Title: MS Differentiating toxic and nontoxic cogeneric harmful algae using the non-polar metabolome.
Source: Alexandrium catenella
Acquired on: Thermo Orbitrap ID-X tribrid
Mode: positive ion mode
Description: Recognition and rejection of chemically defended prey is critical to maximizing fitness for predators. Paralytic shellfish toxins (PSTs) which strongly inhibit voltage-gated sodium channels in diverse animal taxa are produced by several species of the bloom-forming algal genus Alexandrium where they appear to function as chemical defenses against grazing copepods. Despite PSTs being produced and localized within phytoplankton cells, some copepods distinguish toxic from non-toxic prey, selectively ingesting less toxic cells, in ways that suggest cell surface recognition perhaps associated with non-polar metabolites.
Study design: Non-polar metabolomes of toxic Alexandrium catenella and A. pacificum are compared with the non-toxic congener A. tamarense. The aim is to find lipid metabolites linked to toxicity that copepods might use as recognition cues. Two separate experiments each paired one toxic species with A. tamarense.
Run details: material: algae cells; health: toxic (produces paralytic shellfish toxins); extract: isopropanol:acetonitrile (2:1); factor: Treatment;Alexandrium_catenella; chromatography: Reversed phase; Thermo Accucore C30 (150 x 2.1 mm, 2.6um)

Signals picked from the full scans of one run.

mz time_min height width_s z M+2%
1482.272 8.13 3.1e6 3 1 42
854.759 8.13 9.8e5 2 - -
1087.873 8.13 6.4e5 7 - -
851.710 8.14 3.2e6 6 - -
1776.510 8.14 2.1e6 4 1 -
944.770 8.14 1.4e6 4 - -
786.718 8.14 1.0e6 6 - -
547.472 8.14 8.7e5 3 - -
1826.526 8.14 8.2e5 3 - -
859.758 8.14 7.7e5 10 - -
1456.257 8.14 7.1e5 3 1 -
1650.462 8.15 4.2e6 4 1 22
940.833 8.15 3.7e6 6 1 -
1699.475 8.15 3.7e6 5 1 83
918.840 8.15 3.0e6 7 - -
741.654 8.15 1.7e6 4 - -
925.805 8.15 1.5e6 4 - -
1144.927 8.15 1.1e6 4 - -
1584.319 8.15 1.1e6 5 - -
413.308 8.15 4.9e5 3 - -
1783.668 8.15 4.8e5 4 - -
1902.558 8.15 4.2e5 2 - -
1024.833 8.16 2.8e6 5 1 21
954.848 8.16 2.1e6 5 - -
968.855 8.16 1.9e6 6 - -
714.643 8.16 5.5e5 4 - -
938.817 8.16 5.2e5 4 - -
756.690 8.17 4.1e6 5 1 15
1553.348 8.17 2.8e6 4 1 58
874.786 8.17 2.4e6 5 1 -
1132.927 8.17 2.2e6 4 1 -
1732.430 8.17 2.0e6 3 1 -
742.675 8.17 1.3e6 4 1 -
1877.554 8.17 1.3e6 3 1 -
1705.434 8.17 9.1e5 4 - -
1851.539 8.17 8.3e5 4 1 -
1927.568 8.17 5.9e5 3 1 -
894.813 8.17 5.9e5 4 - -
279.159 8.17 5.7e5 7 - -
1704.430 8.17 5.3e5 6 - -
774.708 8.17 3.8e5 3 - -
1118.911 8.18 3.0e6 5 1 42
1534.304 8.18 2.0e6 4 1 51
726.643 8.18 1.4e6 4 - -
858.755 8.18 1.3e6 6 - -
1585.323 8.18 1.2e6 4 1 -
1661.500 8.18 1.1e6 3 1 95
876.713 8.18 8.9e5 3 - -
849.774 8.18 6.7e5 6 - -
1086.870 8.18 6.6e5 3 - -
787.721 8.18 6.3e5 4 - -
1654.414 8.18 4.9e5 5 1 105
1191.936 8.18 3.9e5 5 - -
823.749 8.19 3.5e6 5 1 -
825.694 8.19 2.9e6 6 1 22
832.739 8.19 2.7e6 4 1 -
1508.288 8.19 2.4e6 4 1 42
1053.788 8.19 1.7e6 4 1 21
1090.904 8.19 1.1e6 6 1 29
876.802 8.19 9.7e5 5 - -
902.817 8.19 9.3e5 6 1 -
903.734 8.19 7.5e5 6 - -
1559.306 8.19 7.3e5 2 - -
1215.935 8.19 7.0e5 7 - -
1112.886 8.19 4.5e5 9 - -
1114.901 8.20 2.5e6 4 1 36
1202.911 8.20 2.1e6 3 1 -
852.713 8.20 2.1e6 7 1 -
773.705 8.20 1.3e6 6 - -
1825.493 8.20 7.0e5 2 - -
1134.933 8.20 7.0e5 4 - -
1660.499 8.20 5.3e5 4 - -
1822.496 8.20 5.0e5 2 1 -
1158.942 8.20 4.4e5 4 - -
478.389 8.21 2.8e6 4 - -
1089.889 8.21 6.3e5 6 - -
934.786 8.21 6.2e5 3 - -
834.755 8.22 1.6e6 3 - -
869.743 8.22 7.2e5 6 - -
1611.339 8.22 5.1e5 3 - -
1794.485 8.23 3.6e6 4 1 -
954.791 8.23 3.3e6 3 1 29
1605.379 8.23 2.2e6 3 1 64
969.867 8.23 1.9e6 3 1 -
835.758 8.23 1.5e6 3 - -
1556.366 8.23 1.0e6 4 1 -
900.792 8.23 4.3e6 3 1 -
877.726 8.23 2.5e6 3 1 -
977.836 8.23 1.7e6 6 - -
928.833 8.23 7.9e5 4 - -
1756.462 8.23 7.9e5 3 - -
929.748 8.24 3.0e6 9 - -
1782.475 8.24 8.6e5 8 1 99
955.763 8.24 5.5e5 3 - -
1858.508 8.24 4.1e5 2 - -
1728.507 8.25 4.5e6 3 1 23
1702.493 8.25 3.0e6 4 1 -
1755.521 8.25 2.3e6 6 - -
952.814 8.25 2.0e6 7 - -
927.802 8.25 1.5e6 6 - -
1088.885 8.25 9.2e5 9 - -
1879.569 8.26 3.4e6 4 - -
976.833 8.26 2.6e6 6 - -
975.812 8.26 2.2e6 4 - -
964.833 8.26 1.4e6 9 - -
930.808 8.26 1.0e6 6 - -
914.868 8.26 9.8e5 7 - -
931.824 8.26 8.9e5 4 - -
962.817 8.26 6.5e5 4 - -
577.519 8.27 3.4e6 5 1 -
173.449 8.27 2.8e6 7 - -
649.519 8.27 1.2e6 3 - -
915.857 8.27 7.6e5 4 - -
1004.863 8.27 7.5e5 8 - -
900.802 8.28 9.4e5 7 - -
1850.465 8.28 9.3e5 7 - -
936.802 8.28 7.1e5 7 - -
978.848 8.29 3.6e6 8 - -
1832.494 8.29 2.4e6 5 - -
623.504 8.29 1.9e6 3 1 -
905.759 8.29 1.4e6 4 - -
603.535 8.29 6.0e5 5 - -
943.715 8.30 1.2e6 7 - -
1009.890 8.31 2.2e6 8 - -
1859.513 8.31 1.2e6 9 - -
809.743 8.31 1.1e6 6 - -
932.856 8.31 6.3e5 5 - -
1833.497 8.32 2.7e6 7 1 -
979.852 8.32 2.6e6 7 - -
1806.478 8.32 1.9e6 5 1 81
551.503 8.32 1.7e6 4 - -
918.841 8.32 1.6e6 3 - -
1153.899 8.32 1.6e6 7 1 -
963.812 8.32 1.5e6 7 1 -
1736.519 8.32 1.4e6 3 1 48
965.837 8.32 1.1e6 8 - -
808.739 8.33 1.3e6 8 - -
953.836 8.33 1.3e6 4 - -
1116.917 8.33 1.2e6 3 - -
940.833 8.33 1.0e6 4 1 -
1780.463 8.33 7.0e5 3 1 -
851.710 8.33 6.9e5 2 - -
939.820 8.33 5.9e5 4 - -
1880.573 8.34 3.4e6 4 1 43
968.770 8.34 8.1e5 4 - -
995.729 8.34 6.3e5 3 - -
944.719 8.34 6.0e5 3 - -
1868.504 8.34 2.2e6 4 1 -
1152.896 8.34 1.7e6 7 - -
1050.849 8.34 1.3e6 8 - -
1885.527 8.34 5.8e5 3 1 -
1861.523 8.34 4.6e5 4 - -
895.758 8.35 1.0e6 5 - -
969.774 8.35 9.3e5 3 - -
1030.880 8.35 9.2e5 3 1 -
868.739 8.35 8.0e5 6 - -
1216.948 8.35 7.5e5 5 1 -
795.727 8.35 6.4e5 5 - -
770.706 8.35 5.4e5 3 - -
1896.515 8.35 5.0e5 3 1 -
464.373 8.35 4.3e5 5 - -
751.562 8.35 4.1e5 3 - -
1005.868 8.35 4.0e5 3 - -
1002.848 8.36 2.2e6 3 1 -
492.405 8.36 2.0e6 6 1 -
892.833 8.36 1.3e6 3 - -
479.392 8.36 1.3e6 6 - -
834.755 8.36 1.1e6 8 - -
1905.584 8.36 8.2e5 4 1 95
1899.514 8.36 6.7e5 4 - -
279.159 8.36 6.2e5 7 - -
1939.583 8.36 5.9e5 3 1 -
1931.600 8.36 5.5e5 2 1 108
1910.536 8.36 3.9e5 3 - -
1016.864 8.36 3.8e5 3 - -
953.757 8.37 3.7e6 6 1 27
886.786 8.37 7.2e5 4 1 -
1003.773 8.37 5.1e5 2 - -
995.746 8.37 5.0e5 2 1 -
750.559 8.37 5.0e5 5 - -
1068.896 8.37 4.5e5 3 - -
894.755 8.38 1.1e6 7 - -
1242.964 8.38 5.2e5 5 1 -
458.420 8.38 5.1e5 6 - -
972.802 8.38 4.3e5 3 1 -
436.342 8.38 3.8e5 4 - -
1020.896 8.39 1.2e6 3 1 41
1883.586 8.39 5.6e5 6 - -
478.389 8.40 4.6e6 6 - -
860.770 8.40 2.4e6 4 1 -
982.880 8.40 1.6e6 3 1 -
1026.848 8.40 1.6e6 3 1 28
877.726 8.40 1.4e6 3 1 -
1034.911 8.40 1.2e6 3 1 37
1126.880 8.40 1.0e6 3 1 31
955.773 8.40 9.5e5 2 1 -
1832.572 8.40 9.4e5 3 1 -
1115.904 8.40 9.1e5 6 - -
904.745 8.40 8.2e5 2 1 -
1090.901 8.40 5.5e5 3 1 -
